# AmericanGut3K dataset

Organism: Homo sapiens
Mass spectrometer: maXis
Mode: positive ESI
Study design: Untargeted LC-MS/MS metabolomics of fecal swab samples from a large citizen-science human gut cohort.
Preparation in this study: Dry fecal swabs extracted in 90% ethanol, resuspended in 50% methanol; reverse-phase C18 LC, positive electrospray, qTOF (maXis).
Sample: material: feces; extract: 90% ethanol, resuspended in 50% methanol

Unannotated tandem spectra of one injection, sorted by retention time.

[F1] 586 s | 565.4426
+++ (40-100%): m/z 282.275; 565.448
++ (10-40%): m/z 299.304; 310.313; 326.274; 563.325; 563.381
+ (0-10%): m/z 311.314; 312.334; 344.280

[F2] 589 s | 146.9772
+++ (40-100%): m/z 123.964
++ (10-40%): m/z 124.971; 146.976
+ (0-10%): m/z 106.903

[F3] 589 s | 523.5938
+++ (40-100%): m/z 226.218; 256.267; 266.288; 284.293; 301.052; 405.220; 457.847; 506.539; 508.515; 521.315

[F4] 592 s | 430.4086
+++ (40-100%): m/z 82.072; 123.108; 163.074; 163.146; 177.097; 206.122; 275.276; 317.147; 415.269; 416.227

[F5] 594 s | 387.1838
+++ (40-100%): m/z 385.256
++ (10-40%): m/z 296.331; 341.182; 371.232; 385.194; 385.296
+ (0-10%): m/z 385.361

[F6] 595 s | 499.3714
+++ (40-100%): m/z 496.570; 499.368
++ (10-40%): m/z 457.345; 497.578
+ (0-10%): m/z 87.045; 98.984; 203.125; 206.044; 496.469; 497.454

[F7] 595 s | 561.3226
+++ (40-100%): m/z 559.388; 561.324
++ (10-40%): m/z 546.539
+ (0-10%): m/z 124.085; 310.312; 457.277; 515.315; 516.340; 517.319; 559.517

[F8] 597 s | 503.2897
+++ (40-100%): m/z 503.285
++ (10-40%): m/z 457.272; 485.348; 500.380; 501.396; 501.462
+ (0-10%): m/z 147.041; 341.182; 416.239; 501.339

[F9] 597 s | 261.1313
+++ (40-100%): m/z 261.131
++ (10-40%): m/z 239.031
+ (0-10%): m/z 109.106; 175.066; 190.159; 220.879

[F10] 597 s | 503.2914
+++ (40-100%): m/z 500.375; 501.374
++ (10-40%): m/z 104.992; 133.086; 171.136; 233.170; 457.269; 486.465; 500.454; 501.313

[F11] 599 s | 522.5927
+++ (40-100%): m/z 522.598
++ (10-40%): m/z 479.324
+ (0-10%): m/z 240.180; 253.109; 264.272; 311.143; 519.353; 520.262; 520.516; 520.585

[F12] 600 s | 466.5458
+++ (40-100%): m/z 85.100; 89.059; 147.117; 183.218; 224.055; 283.177; 286.144; 425.442; 463.281; 465.012

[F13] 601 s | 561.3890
+++ (40-100%): m/z 195.041; 559.381; 561.386
++ (10-40%): m/z 124.085; 264.267; 516.309; 559.525
+ (0-10%): m/z 85.102; 168.171; 558.513

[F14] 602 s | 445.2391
+++ (40-100%): m/z 445.242
++ (10-40%): m/z 443.280; 443.341
+ (0-10%): m/z 80.951; 166.093; 216.177; 308.377; 341.196; 401.385; 443.245

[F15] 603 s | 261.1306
+++ (40-100%): m/z 261.129
++ (10-40%): m/z 90.976

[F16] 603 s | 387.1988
+++ (40-100%): m/z 387.201
++ (10-40%): m/z 341.205; 385.259
+ (0-10%): m/z 177.106; 227.028; 344.213; 370.169; 383.924; 385.219

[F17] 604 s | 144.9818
+++ (40-100%): m/z 121.965
++ (10-40%): m/z 131.961; 144.981

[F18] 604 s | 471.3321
+++ (40-100%): m/z 471.331
+ (0-10%): m/z 262.172; 283.258; 421.168; 424.347; 430.395; 451.363; 468.385

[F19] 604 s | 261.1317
+++ (40-100%): m/z 135.112; 183.138; 216.115; 217.150; 253.906

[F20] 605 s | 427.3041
+++ (40-100%): m/z 427.305
+ (0-10%): m/z 100.968; 118.033; 206.126; 232.213; 253.131; 382.143; 385.346; 425.269; 425.453

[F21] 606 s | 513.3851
+++ (40-100%): m/z 513.386
++ (10-40%): m/z 147.040; 283.174; 291.240; 411.315; 510.282; 510.402; 510.536; 511.478; 511.578

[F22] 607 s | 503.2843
+++ (40-100%): m/z 503.282
++ (10-40%): m/z 501.305; 501.369
+ (0-10%): m/z 117.087; 145.100; 236.136; 410.004; 457.302; 478.304; 501.184

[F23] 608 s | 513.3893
+++ (40-100%): m/z 513.391
++ (10-40%): m/z 147.038
+ (0-10%): m/z 81.067; 177.113; 215.167; 420.797; 447.431; 510.397; 510.453; 511.394

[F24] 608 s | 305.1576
+++ (40-100%): m/z 305.158
+ (0-10%): m/z 80.048; 158.965; 303.117

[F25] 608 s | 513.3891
+++ (40-100%): m/z 513.388
++ (10-40%): m/z 147.040
+ (0-10%): m/z 99.113; 411.322; 412.278; 426.349; 457.672; 510.408; 510.589; 511.418

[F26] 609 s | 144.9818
+++ (40-100%): m/z 121.966
++ (10-40%): m/z 131.964; 144.981
+ (0-10%): m/z 122.972

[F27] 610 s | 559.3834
+++ (40-100%): m/z 559.386
++ (10-40%): m/z 255.178; 499.000; 515.320; 550.324; 556.373; 557.359; 557.399; 557.486
+ (0-10%): m/z 88.046

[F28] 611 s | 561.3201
+++ (40-100%): m/z 559.384; 561.322
++ (10-40%): m/z 559.519
+ (0-10%): m/z 93.070; 103.073; 144.104; 155.089; 437.949; 479.336; 544.790

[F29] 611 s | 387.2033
+++ (40-100%): m/z 387.198
++ (10-40%): m/z 385.259; 385.293
+ (0-10%): m/z 87.045; 299.152; 341.190; 342.202; 369.243

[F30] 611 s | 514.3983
+++ (40-100%): m/z 133.024; 147.041; 514.396
++ (10-40%): m/z 124.112; 143.087; 151.037; 211.202; 238.861; 411.280; 511.369

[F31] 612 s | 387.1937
+++ (40-100%): m/z 387.196
++ (10-40%): m/z 341.196; 385.255; 385.294
+ (0-10%): m/z 177.103; 239.014; 339.338; 357.267; 385.142

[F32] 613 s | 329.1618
+++ (40-100%): m/z 329.157
+ (0-10%): m/z 109.103; 208.913; 240.866; 255.121; 279.914; 281.909; 286.969; 327.153; 327.218

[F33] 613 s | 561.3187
+++ (40-100%): m/z 559.380; 561.323
++ (10-40%): m/z 559.508
+ (0-10%): m/z 243.207; 255.243; 280.124; 323.151; 516.321; 558.406; 559.432

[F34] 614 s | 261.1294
+++ (40-100%): m/z 261.131
+ (0-10%): m/z 244.202

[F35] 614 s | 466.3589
+++ (40-100%): m/z 81.029; 85.101; 113.129; 205.103; 221.135; 262.229; 402.967; 423.369; 446.274; 464.276

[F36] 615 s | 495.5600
+++ (40-100%): m/z 167.107; 242.284; 478.368; 493.256
++ (10-40%): m/z 87.041; 209.119; 315.960; 337.045; 425.936; 490.822

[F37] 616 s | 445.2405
+++ (40-100%): m/z 445.242
++ (10-40%): m/z 399.245; 443.287
+ (0-10%): m/z 297.187; 312.048; 397.206; 400.241; 400.262; 442.431; 443.332

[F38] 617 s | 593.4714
+++ (40-100%): m/z 593.475
+ (0-10%): m/z 159.019; 283.262; 351.330; 391.207; 425.077; 467.305; 477.328; 581.457; 590.519

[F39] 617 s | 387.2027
+++ (40-100%): m/z 387.198
++ (10-40%): m/z 385.263
+ (0-10%): m/z 91.055; 184.017; 213.109; 385.123

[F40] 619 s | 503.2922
+++ (40-100%): m/z 457.280; 501.307; 501.339
++ (10-40%): m/z 140.043; 173.010; 219.177; 415.235; 458.304; 465.007; 499.674

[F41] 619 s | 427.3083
+++ (40-100%): m/z 427.309
++ (10-40%): m/z 85.105; 165.094; 243.896
+ (0-10%): m/z 175.100; 217.111; 247.168; 258.957; 408.343; 425.284

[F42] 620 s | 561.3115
+++ (40-100%): m/z 559.383
++ (10-40%): m/z 457.283; 515.318; 559.522
+ (0-10%): m/z 203.134; 279.242; 321.280; 411.297; 513.328; 559.435

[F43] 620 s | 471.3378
+++ (40-100%): m/z 422.404; 427.259; 453.414; 468.358; 468.536; 469.540

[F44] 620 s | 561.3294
+++ (40-100%): m/z 559.383; 561.326
++ (10-40%): m/z 457.276; 515.318
+ (0-10%): m/z 125.085; 245.224; 263.253; 264.273; 509.349; 559.516

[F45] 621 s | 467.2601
+++ (40-100%): m/z 87.035; 161.078; 346.173; 353.159; 366.264; 422.347; 423.333; 449.397; 465.238; 465.403

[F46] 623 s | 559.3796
+++ (40-100%): m/z 559.379
++ (10-40%): m/z 87.042; 124.088; 557.384
+ (0-10%): m/z 88.047; 135.080; 251.185; 483.388; 556.361; 556.574

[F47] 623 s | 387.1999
+++ (40-100%): m/z 385.252; 387.200
++ (10-40%): m/z 341.191
+ (0-10%): m/z 91.053; 133.087; 173.096; 176.986; 180.190; 381.916

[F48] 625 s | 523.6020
+++ (40-100%): m/z 523.602
+ (0-10%): m/z 131.071; 147.042; 203.179; 349.732; 479.307; 504.404; 520.583; 521.490; 521.583

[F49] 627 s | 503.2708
+++ (40-100%): m/z 457.281
++ (10-40%): m/z 90.094; 175.106; 207.120; 399.237; 458.285; 459.287; 484.349; 500.471; 501.537

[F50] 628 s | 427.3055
+++ (40-100%): m/z 427.305
++ (10-40%): m/z 275.850
+ (0-10%): m/z 139.073; 165.094; 241.150; 381.189; 403.960; 411.289; 424.490; 425.210

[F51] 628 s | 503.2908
+++ (40-100%): m/z 97.078; 151.146; 264.069; 457.279; 458.281; 501.183; 501.531
++ (10-40%): m/z 322.971; 438.183; 501.260

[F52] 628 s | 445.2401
+++ (40-100%): m/z 445.238
++ (10-40%): m/z 399.225; 443.288; 443.332
+ (0-10%): m/z 89.053; 139.011; 341.175; 392.169; 429.117; 443.455

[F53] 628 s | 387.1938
+++ (40-100%): m/z 233.835; 341.192; 342.192; 385.253
++ (10-40%): m/z 150.979; 180.939; 296.334; 383.239; 385.199; 385.292

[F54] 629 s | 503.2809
+++ (40-100%): m/z 503.283
++ (10-40%): m/z 457.281; 501.368
+ (0-10%): m/z 401.153; 411.270; 444.348; 483.369; 500.506; 501.170; 501.290

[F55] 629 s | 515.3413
+++ (40-100%): m/z 141.164; 261.224; 283.262; 466.200; 470.314; 471.224; 495.236; 497.335; 512.380; 512.476

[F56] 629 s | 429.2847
+++ (40-100%): m/z 427.307; 429.283
++ (10-40%): m/z 167.070; 177.090
+ (0-10%): m/z 141.162; 165.095; 187.109; 315.198; 325.244; 349.261

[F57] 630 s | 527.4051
+++ (40-100%): m/z 527.403
++ (10-40%): m/z 133.025; 524.614; 525.287; 525.369
+ (0-10%): m/z 97.063; 227.201; 467.314; 515.862; 525.614

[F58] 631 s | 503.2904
+++ (40-100%): m/z 457.274; 501.372
++ (10-40%): m/z 164.134; 291.262; 339.285; 365.160; 369.110; 389.226; 412.832; 415.235
